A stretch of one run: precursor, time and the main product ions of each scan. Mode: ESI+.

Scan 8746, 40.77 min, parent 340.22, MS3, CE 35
227.078/999
295.197/493

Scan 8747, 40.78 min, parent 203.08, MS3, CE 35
86.011/999

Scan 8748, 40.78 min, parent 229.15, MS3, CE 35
69.991/999
183.156/827
210.999/193

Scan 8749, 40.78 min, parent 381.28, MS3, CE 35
268.087/129
353.303/999

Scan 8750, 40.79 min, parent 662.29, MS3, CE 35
355.383/93
361.296/50
383.162/92
391.045/81
453.400/40
457.433/72
490.249/105
502.467/64
510.199/101
515.208/49
520.442/41
528.140/258
545.228/82
546.191/45
609.421/43
616.547/65
617.188/109
626.991/201
639.913/67
644.254/483
645.315/999

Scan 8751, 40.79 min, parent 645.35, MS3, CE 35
391.092/69
398.979/114
405.377/110
435.121/44
453.298/98
470.331/122
480.033/116
480.993/116
498.225/242
500.435/51
510.100/188
512.396/124
528.044/493
546.235/550
558.101/209
572.254/77
581.536/298
599.410/390
600.326/196
617.144/428
627.324/999

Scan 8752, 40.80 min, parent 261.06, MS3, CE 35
243.138/999

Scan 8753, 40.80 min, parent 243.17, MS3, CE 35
132.081/93
197.109/999
225.078/706

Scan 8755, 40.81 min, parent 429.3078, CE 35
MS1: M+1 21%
199.042/88
203.077/665
227.019/555
295.178/181
296.170/44
298.137/94
314.169/45
316.176/40
340.116/999
383.213/49
411.223/170
412.321/54

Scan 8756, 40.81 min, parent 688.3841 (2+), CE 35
412.190/109
497.399/55
508.228/141
525.325/268
851.500/999
852.562/58
964.483/107
1149.638/70

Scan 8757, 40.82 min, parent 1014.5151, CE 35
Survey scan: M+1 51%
498.335/249
648.087/47
678.453/61
695.342/174
696.345/156
713.454/184
776.432/50
777.385/130
784.508/51
794.585/608
795.517/999
799.384/55
812.366/531
847.526/72
848.562/88
865.565/437
866.553/877
883.502/587
900.416/60
978.587/67
979.531/91
996.446/322

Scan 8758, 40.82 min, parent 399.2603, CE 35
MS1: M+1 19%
190.054/112
229.235/999
286.202/62
353.175/136
381.315/183

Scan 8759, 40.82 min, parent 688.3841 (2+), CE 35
412.230/84
480.267/43
497.349/40
508.222/142
525.293/294
526.294/118
575.647/55
851.495/999
852.497/322
964.475/132
965.572/41
1150.615/45

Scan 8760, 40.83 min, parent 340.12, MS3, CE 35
227.036/999
295.208/441

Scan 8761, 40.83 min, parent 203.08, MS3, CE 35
85.974/999
184.829/85

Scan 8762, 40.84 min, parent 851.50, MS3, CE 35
267.227/81
356.267/113
397.361/70
427.294/70
455.316/254
496.391/57
540.561/122
566.077/241
568.376/395
585.447/87
607.475/51
625.373/153
668.364/58
678.388/185
679.182/88
696.446/999
714.604/84
805.543/115
815.627/129
816.484/42
833.534/536
834.472/222

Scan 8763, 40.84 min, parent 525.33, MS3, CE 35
185.099/51
297.880/111
299.217/84
340.200/48
341.315/54
394.693/71
395.343/217
411.245/130
412.302/320
480.399/252
497.308/148
507.609/201
508.228/999

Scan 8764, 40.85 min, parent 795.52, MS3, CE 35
256.139/59
371.156/78
452.374/46
470.180/77
499.906/50
500.569/144
549.325/145
551.497/78
597.243/54
599.362/105
602.411/52
620.443/222
648.372/911
653.453/62
666.507/161
678.263/82
696.423/277
749.356/226
750.419/49
759.238/56
767.508/314
777.393/999

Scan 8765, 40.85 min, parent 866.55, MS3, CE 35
379.054/76
442.210/74
478.325/75
500.377/123
541.350/67
553.496/54
571.260/66
670.492/136
691.464/460
696.231/111
719.407/560
722.223/60
737.331/216
749.403/119
751.156/69
767.514/326
795.469/164
820.507/231
821.356/77
830.654/75
838.483/305
848.352/999

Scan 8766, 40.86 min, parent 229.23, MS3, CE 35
69.949/999
183.151/450
210.904/129

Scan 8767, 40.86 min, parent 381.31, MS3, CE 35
267.513/44
268.190/71
308.980/42
336.273/120
353.289/999

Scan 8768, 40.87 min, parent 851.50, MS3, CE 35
266.243/60
267.324/41
340.203/44
356.249/111
397.226/61
455.297/240
496.427/90
540.618/111
566.343/166
568.445/256
585.493/43
625.478/192
651.265/59
678.464/210
679.347/94
696.387/999
714.374/75
789.553/55
805.523/82
815.442/150
833.409/485
834.372/268

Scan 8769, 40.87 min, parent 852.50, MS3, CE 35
455.307/591
456.211/223
467.241/137
496.485/131
548.091/202
549.272/218
566.285/150
567.128/176
568.342/206
569.386/277
608.263/271
668.334/130
678.339/181
679.450/634
696.391/787
697.428/999
715.217/238
806.530/141
816.389/607
833.354/430
834.506/971
835.513/350

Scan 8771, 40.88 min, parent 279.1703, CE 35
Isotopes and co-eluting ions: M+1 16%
85.949/264
120.011/326
166.061/999
233.118/229
261.144/158

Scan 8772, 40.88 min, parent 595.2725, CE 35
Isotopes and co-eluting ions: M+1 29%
262.061/157
263.090/288
270.098/210
280.101/988
316.214/130
367.181/217
385.312/215
395.109/120
397.275/169
412.222/846
413.168/869
430.273/999
514.165/105
532.125/433
542.215/331
549.073/93
550.375/187
559.493/285
560.286/934
576.307/93
577.327/591
578.351/881

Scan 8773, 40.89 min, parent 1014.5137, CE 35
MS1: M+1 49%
498.404/208
695.352/135
696.370/159
713.401/179
777.489/136
794.404/370
795.401/999
812.450/460
847.529/41
848.363/81
865.578/409
866.434/664
883.485/532
900.448/56
978.485/84
979.555/91
996.448/261
997.445/52

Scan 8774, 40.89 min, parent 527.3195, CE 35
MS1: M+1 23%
229.233/72
242.187/48
286.271/159
299.249/68
464.320/273
492.381/250
509.428/999
510.314/388

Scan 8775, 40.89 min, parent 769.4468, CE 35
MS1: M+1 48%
395.196/81
407.088/146
409.334/119
412.257/44
480.381/49
508.335/434
520.209/373
524.779/81
525.494/196
537.412/279
542.349/968
591.227/58
618.859/296
619.501/632
636.425/999
751.524/716
752.303/69

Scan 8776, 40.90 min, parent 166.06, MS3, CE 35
119.939/999
148.956/100

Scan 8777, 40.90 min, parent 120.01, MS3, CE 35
61.812/567
93.054/999
103.038/888

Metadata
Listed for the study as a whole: food metagenome, blank sample
MS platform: LTQ-FT (Thermo Fisher Scientific)
This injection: organism: food metagenome; food: Natto
Project: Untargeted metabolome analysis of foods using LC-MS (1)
